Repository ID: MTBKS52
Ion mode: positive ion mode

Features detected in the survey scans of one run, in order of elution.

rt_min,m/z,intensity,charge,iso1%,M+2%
15.75,684.638,1.7e1,-,-,-
15.75,576.553,5.7e1,-,-,-
15.75,186.980,4.7e1,-,-,-
15.75,555.564,3.4e1,-,-,-
15.75,142.991,2.8e1,-,-,-
15.75,642.592,2.6e1,1,49,-
15.75,656.621,2.4e1,-,-,-
15.75,631.608,2.1e1,-,-,-
15.75,286.910,1.7e1,-,-,-
15.75,561.534,1.5e1,-,-,-
15.75,715.182,1.5e1,-,-,-
15.76,618.597,4.6e1,-,-,-
15.76,512.521,3.7e1,-,-,-
15.76,605.587,3.6e1,-,-,-
15.76,496.491,3.4e1,-,-,-
15.76,603.562,2.6e1,-,-,-
15.76,546.495,2.6e1,-,-,-
15.76,678.700,2.4e1,-,-,-
15.76,617.594,2.1e1,-,-,-
15.76,625.432,2.1e1,-,-,-
15.76,514.542,2.1e1,-,-,-
15.76,456.456,1.5e1,-,-,-
15.76,530.466,1.4e1,-,-,-
15.77,562.533,5.8e1,-,-,-
15.77,588.557,5.0e1,-,-,-
15.77,676.675,3.7e1,-,-,-
15.77,658.623,3.3e1,-,-,-
15.77,506.467,3.0e1,-,-,-
15.77,593.588,2.9e1,-,-,-
15.77,532.487,2.7e1,-,-,-
15.77,597.621,2.2e1,-,-,-
15.77,927.250,2.1e1,1,61,-
15.77,937.586,2.1e1,-,-,-
15.77,661.636,2.0e1,-,-,-
15.77,495.147,2.0e1,-,-,-
15.77,663.661,1.8e1,-,-,-
15.77,706.711,1.8e1,-,-,-
15.77,381.157,1.7e1,-,-,-
15.77,967.581,1.7e1,-,-,-
15.77,420.188,1.6e1,-,-,-
15.77,725.364,1.6e1,-,-,-
15.77,137.964,1.5e1,-,-,-
15.78,912.617,7.2e1,-,-,-
15.78,144.986,5.5e1,-,-,-
15.78,356.193,4.9e1,-,-,-
15.78,517.133,4.0e1,-,-,-
15.78,257.249,2.5e1,-,-,-
15.78,379.157,2.5e1,-,-,-
15.78,239.241,2.4e1,-,-,-
15.78,158.970,2.3e1,-,-,-
15.78,407.328,1.9e1,-,-,-
15.78,226.955,1.7e1,-,-,-
15.78,716.699,1.5e1,-,-,-
15.79,552.552,7.2e1,-,-,-
15.79,526.534,5.1e1,-,-,-
15.79,529.378,4.8e1,-,-,-
15.79,574.532,4.2e1,-,-,-
15.79,539.536,3.3e1,-,-,-
15.79,577.560,3.1e1,-,-,-
15.80,568.582,6.4e1,-,-,-
15.80,551.536,3.1e1,-,-,-
15.80,535.507,2.5e1,-,-,-
15.80,702.675,2.3e1,-,-,-
15.80,514.533,1.8e1,-,-,-
15.80,594.592,6.7e1,1,45,-
15.80,243.888,3.7e1,-,-,-
15.80,546.505,3.5e1,-,-,-
15.80,607.605,3.5e1,-,-,-
15.80,672.637,3.1e1,-,-,-
15.80,628.584,2.9e1,-,-,-
15.80,927.239,2.4e1,-,-,-
15.80,541.556,2.2e1,-,-,-
15.80,142.995,2.1e1,-,-,-
15.80,629.596,1.8e1,-,-,-
15.80,675.674,1.8e1,-,-,-
15.81,554.566,6.1e1,-,-,-
15.81,624.638,5.2e1,-,-,-
15.81,616.582,4.9e1,-,-,-
15.81,589.549,3.1e1,-,-,-
15.81,519.468,1.5e1,-,-,-
15.82,548.518,5.8e1,1,47,-
15.83,578.570,7.1e1,-,-,-
15.83,588.559,4.9e1,-,-,-
15.83,635.631,2.7e1,-,-,-
15.83,100.013,2.5e1,-,-,-
15.83,677.693,1.9e1,-,-,-
15.83,621.455,1.5e1,-,-,-
15.83,654.587,1.5e1,-,-,-
15.84,594.603,6.1e1,-,-,-
15.84,618.602,5.8e1,-,-,-
15.84,565.549,3.8e1,-,-,-
15.84,649.647,2.7e1,-,-,-
15.84,558.499,2.7e1,-,-,-
15.84,241.887,1.6e1,-,-,-
15.85,524.520,5.1e1,-,-,-
15.85,711.458,3.6e1,-,-,-
15.85,583.601,2.5e1,-,-,-
15.85,471.327,2.1e1,-,-,-
15.85,535.519,1.9e1,-,-,-
15.85,527.533,1.8e1,-,-,-
15.86,638.653,4.8e1,-,-,-
15.86,662.658,4.7e1,-,-,-
15.86,652.680,3.0e1,-,-,-
15.86,672.650,2.1e1,-,-,-
15.86,680.687,2.1e1,-,-,-
15.86,273.165,1.9e1,-,-,-
15.86,584.505,1.7e1,-,-,-
15.86,590.567,5.8e1,1,59,-
15.86,664.674,4.0e1,-,-,-
15.86,640.593,1.8e1,-,-,-
15.86,700.689,1.7e1,1,71,-
15.87,550.536,7.0e1,1,42,-
15.87,594.597,6.3e1,-,-,-
15.87,485.344,5.2e1,1,29,-
15.87,622.628,5.1e1,-,-,-
15.87,610.625,4.9e1,1,48,-
15.87,524.512,4.7e1,-,-,-
15.87,690.687,3.0e1,-,-,-
15.87,600.551,2.9e1,-,-,-
15.87,555.570,2.6e1,-,-,-
15.88,562.543,5.0e1,-,-,-
15.88,676.670,3.2e1,-,-,-
15.88,532.490,3.2e1,-,-,-
15.88,575.538,2.7e1,-,-,-
15.88,692.705,2.5e1,-,-,-
15.88,337.185,2.5e1,-,-,-
15.88,715.203,2.1e1,-,-,-
15.88,406.334,2.0e1,-,-,-
15.88,405.177,2.0e1,-,-,-
15.88,544.490,1.5e1,-,-,-
15.89,382.199,4.6e1,-,-,-
15.89,520.487,3.4e1,1,52,-
15.89,283.263,2.9e1,-,-,-
15.89,651.658,2.0e1,-,-,-
15.90,620.619,6.8e1,-,-,-
15.90,508.484,4.1e1,-,-,-
15.90,413.273,3.7e1,-,-,-
15.90,661.653,2.3e1,-,-,-
15.90,559.384,1.8e1,-,-,-
15.91,526.541,4.5e1,-,-,-
15.91,512.524,3.5e1,-,-,-
15.91,498.509,2.8e1,-,-,-
15.91,614.565,2.7e1,-,-,-
15.91,702.707,1.9e1,-,-,-
15.91,561.526,1.8e1,-,-,-
15.91,436.367,1.8e1,-,-,-
15.91,634.627,5.5e1,-,-,-
15.91,223.991,4.3e1,-,-,-
15.91,607.601,3.4e1,-,-,-
15.91,575.548,2.9e1,-,-,-
15.91,658.625,2.5e1,-,-,-
15.91,470.472,1.7e1,-,-,-
15.91,398.298,1.6e1,-,-,-
15.92,592.584,7.2e1,1,62,-
15.92,644.608,3.5e1,-,-,-
15.92,442.325,2.3e1,-,-,-
15.92,523.505,2.1e1,-,-,-
15.92,530.461,2.0e1,-,-,-
15.92,597.625,1.9e1,-,-,-
15.93,540.550,5.6e1,-,-,-
15.93,644.619,3.6e1,1,47,-
15.93,591.562,3.0e1,-,-,-
15.93,678.688,3.0e1,-,-,-
15.93,609.621,2.9e1,-,-,-
15.93,158.965,2.6e1,-,-,-
15.93,631.608,2.6e1,-,-,-
15.93,142.987,2.5e1,-,-,-
15.93,542.561,2.2e1,-,-,-
15.93,927.233,2.0e1,-,-,-
15.93,124.089,1.5e1,-,-,-
15.94,524.519,5.2e1,-,-,-
15.94,660.648,4.2e1,-,-,-
15.94,581.585,3.8e1,-,-,-
15.94,600.560,3.7e1,-,-,-
15.94,498.501,3.2e1,1,36,-
15.94,703.690,1.8e1,-,-,-
15.95,622.626,5.9e1,-,-,-
15.95,595.601,3.7e1,-,-,-
15.95,141.985,3.7e1,-,-,-
15.95,563.529,2.8e1,-,-,-
15.95,649.642,2.7e1,-,-,-
15.95,215.124,1.7e1,-,-,-
15.95,687.671,1.5e1,-,-,-
15.96,632.622,5.1e1,-,-,-
15.96,586.537,2.8e1,-,-,-
15.96,182.194,2.3e1,-,-,-
15.97,522.503,4.7e1,1,35,-
15.97,638.652,3.4e1,1,60,-
15.97,496.487,3.3e1,-,-,-
15.97,628.596,3.3e1,-,-,-
15.97,338.339,2.6e1,-,-,-
15.97,614.560,2.6e1,-,-,-
15.97,549.534,1.8e1,-,-,-
15.97,102.125,1.7e1,-,-,-
15.97,596.612,5.4e1,-,-,-
15.97,646.630,4.7e1,1,50,-
15.97,535.508,2.5e1,-,-,-
15.97,663.658,2.1e1,-,-,-
15.97,706.720,1.8e1,-,-,-
15.97,714.701,1.6e1,-,-,-
